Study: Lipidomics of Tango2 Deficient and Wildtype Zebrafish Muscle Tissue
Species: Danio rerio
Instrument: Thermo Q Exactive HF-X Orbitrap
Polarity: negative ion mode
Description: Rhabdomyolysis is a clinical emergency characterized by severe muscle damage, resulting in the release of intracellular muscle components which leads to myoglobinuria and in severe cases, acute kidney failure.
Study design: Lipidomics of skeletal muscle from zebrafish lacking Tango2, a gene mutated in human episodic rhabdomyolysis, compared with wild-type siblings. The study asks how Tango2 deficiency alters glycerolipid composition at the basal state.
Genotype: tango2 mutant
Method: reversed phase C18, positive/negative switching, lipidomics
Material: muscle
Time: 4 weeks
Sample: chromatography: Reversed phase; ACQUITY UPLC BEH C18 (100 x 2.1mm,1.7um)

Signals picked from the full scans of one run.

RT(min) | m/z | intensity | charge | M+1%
17.86 | 232.9316 | 2.9e5 | - | -
17.86 | 246.8238 | 1.7e5 | - | -
17.88 | 218.9250 | 6.6e5 | - | -
17.88 | 1666.9611 | 2.3e5 | - | -
17.88 | 374.2454 | 2.2e5 | - | -
17.91 | 203.8318 | 2.0e5 | - | -
17.93 | 861.6220 | 2.9e5 | - | -
17.95 | 434.0260 | 2.6e5 | - | -
17.95 | 320.9965 | 2.6e5 | - | -
17.95 | 341.0031 | 2.0e5 | - | -
17.98 | 610.2059 | 2.4e5 | - | -
17.98 | 385.0091 | 1.8e5 | - | -
18.00 | 205.8396 | 6.8e5 | - | -
18.00 | 301.6880 | 3.3e5 | - | -
18.00 | 228.9691 | 2.6e5 | - | -
18.00 | 263.7725 | 1.9e5 | - | -
18.03 | 263.8895 | 4.4e5 | - | -
18.03 | 209.8338 | 2.7e5 | - | -
18.05 | 862.6266 | 9.3e5 | - | -
18.05 | 471.0245 | 2.7e5 | - | -
18.05 | 226.9712 | 2.1e5 | - | -
18.08 | 218.9174 | 5.8e5 | - | -
18.08 | 220.8452 | 2.5e5 | - | -
18.08 | 248.9959 | 1.8e5 | - | -
18.08 | 361.0099 | 1.7e5 | - | -
18.10 | 216.9886 | 1.9e5 | - | -
18.13 | 862.5400 | 3.5e5 | - | -
18.15 | 411.0056 | 3.3e5 | - | -
18.15 | 861.6099 | 3.0e5 | - | -
18.15 | 218.9291 | 2.2e5 | - | -
18.17 | 405.0154 | 2.3e5 | - | -
18.17 | 669.0523 | 1.8e5 | - | -
18.20 | 863.6110 | 4.3e5 | - | -
18.20 | 493.2302 | 2.0e5 | - | -
18.25 | 501.0154 | 3.0e5 | - | -
18.27 | 804.5782 | 1.1e6 | 1 | 54
18.27 | 790.5432 | 9.1e5 | - | -
18.27 | 792.5551 | 3.7e5 | - | -
18.27 | 778.5626 | 3.5e5 | 1 | 76
18.27 | 828.5766 | 3.2e5 | - | -
18.27 | 832.6106 | 2.5e5 | - | -
18.27 | 265.8509 | 2.2e5 | - | -
18.27 | 235.9260 | 1.8e5 | - | -
18.29 | 744.5576 | 6.1e5 | 1 | 58
18.29 | 802.5645 | 4.3e5 | - | -
18.29 | 850.5649 | 3.9e5 | - | -
18.29 | 766.5428 | 3.4e5 | - | -
18.29 | 742.5405 | 3.1e5 | - | -
18.29 | 599.0498 | 2.1e5 | - | -
18.29 | 852.5763 | 2.1e5 | - | -
18.37 | 218.9134 | 4.0e5 | - | -
18.37 | 920.1668 | 3.0e5 | - | -
18.37 | 332.1131 | 2.8e5 | - | -
18.37 | 309.1740 | 2.7e5 | - | -
18.37 | 867.0842 | 2.0e5 | - | -
18.39 | 864.5197 | 3.9e5 | - | -
18.44 | 226.9711 | 2.4e5 | - | -
18.46 | 863.5301 | 1.2e6 | - | -
18.49 | 796.0855 | 2.3e5 | - | -
18.49 | 612.0394 | 1.9e5 | - | -
18.49 | 395.0109 | 1.7e5 | - | -
18.51 | 301.6748 | 2.3e5 | - | -
18.51 | 387.0244 | 2.2e5 | - | -
18.51 | 374.2449 | 2.1e5 | - | -
18.54 | 862.6354 | 7.6e5 | - | -
18.54 | 862.5265 | 3.3e5 | - | -
18.54 | 218.9259 | 3.0e5 | - | -
18.54 | 411.0058 | 2.3e5 | - | -
18.54 | 420.9901 | 1.9e5 | - | -
18.56 | 200.8587 | 2.5e5 | - | -
18.56 | 320.9963 | 2.1e5 | - | -
18.56 | 324.9900 | 1.3e5 | - | -
18.59 | 610.2055 | 2.3e5 | - | -
18.64 | 1466.9734 | 2.0e5 | - | -
18.64 | 1666.9619 | 1.9e5 | - | -
18.64 | 218.9100 | 1.6e5 | - | -
18.66 | 863.5563 | 6.8e5 | - | -
18.66 | 863.6091 | 4.2e5 | - | -
18.66 | 319.7709 | 1.8e5 | - | -
18.66 | 242.1762 | 1.4e5 | - | -
18.71 | 353.2002 | 2.2e5 | - | -
18.71 | 222.8420 | 1.4e5 | - | -
18.73 | 1566.9688 | 2.3e5 | - | -
18.81 | 862.5299 | 3.3e5 | - | -
18.81 | 861.6275 | 2.6e5 | - | -
18.81 | 209.8336 | 1.6e5 | - | -
18.83 | 863.6295 | 2.8e5 | - | -
18.86 | 218.9130 | 3.2e5 | - | -
18.91 | 415.0164 | 2.3e5 | - | -
18.93 | 862.6306 | 8.5e5 | - | -
18.93 | 864.5391 | 3.9e5 | - | -
18.96 | 861.0565 | 2.0e5 | - | -
18.96 | 561.0508 | 1.9e5 | - | -
18.98 | 1566.9666 | 2.2e5 | - | -
19.00 | 218.9216 | 5.6e5 | - | -
19.00 | 320.9964 | 1.8e5 | - | -
19.03 | 862.5129 | 2.5e5 | - | -
19.05 | 862.6091 | 1.2e6 | - | -
19.05 | 412.0122 | 1.6e5 | - | -
19.08 | 680.0284 | 2.3e5 | - | -
19.10 | 1466.9747 | 2.3e5 | - | -
19.10 | 371.9998 | 1.3e5 | - | -
19.15 | 863.5547 | 7.6e5 | 1 | 29
19.17 | 837.0935 | 1.5e5 | - | -
19.22 | 218.9174 | 8.8e5 | - | -
19.25 | 321.8139 | 3.2e5 | - | -
19.25 | 381.0151 | 1.7e5 | - | -
19.27 | 266.1515 | 2.0e5 | - | -
19.30 | 226.9711 | 1.6e5 | - | -
19.30 | 277.0079 | 1.5e5 | - | -
19.30 | 324.9902 | 1.5e5 | - | -
19.32 | 540.0371 | 1.5e5 | - | -
19.37 | 862.5266 | 3.3e5 | - | -
19.37 | 267.8480 | 1.7e5 | - | -
19.37 | 432.0186 | 1.7e5 | - | -
19.39 | 395.0101 | 2.3e5 | - | -
19.39 | 344.9959 | 1.8e5 | - | -
19.42 | 599.0496 | 1.9e5 | - | -
19.47 | 861.0542 | 2.7e5 | - | -
19.47 | 796.0849 | 2.0e5 | - | -
19.51 | 216.9883 | 1.6e5 | - | -
19.59 | 558.0389 | 1.6e5 | - | -
19.64 | 397.2262 | 1.7e5 | - | -
19.66 | 863.5223 | 1.2e6 | - | -
19.68 | 420.9897 | 2.4e5 | - | -
19.71 | 315.8329 | 1.9e5 | - | -
19.71 | 405.0151 | 1.7e5 | - | -
19.71 | 561.0515 | 1.4e5 | - | -
19.73 | 862.5889 | 9.0e5 | - | -
19.73 | 539.7874 | 2.4e5 | - | -
19.73 | 861.5977 | 2.3e5 | - | -
19.73 | 491.0482 | 2.3e5 | - | -
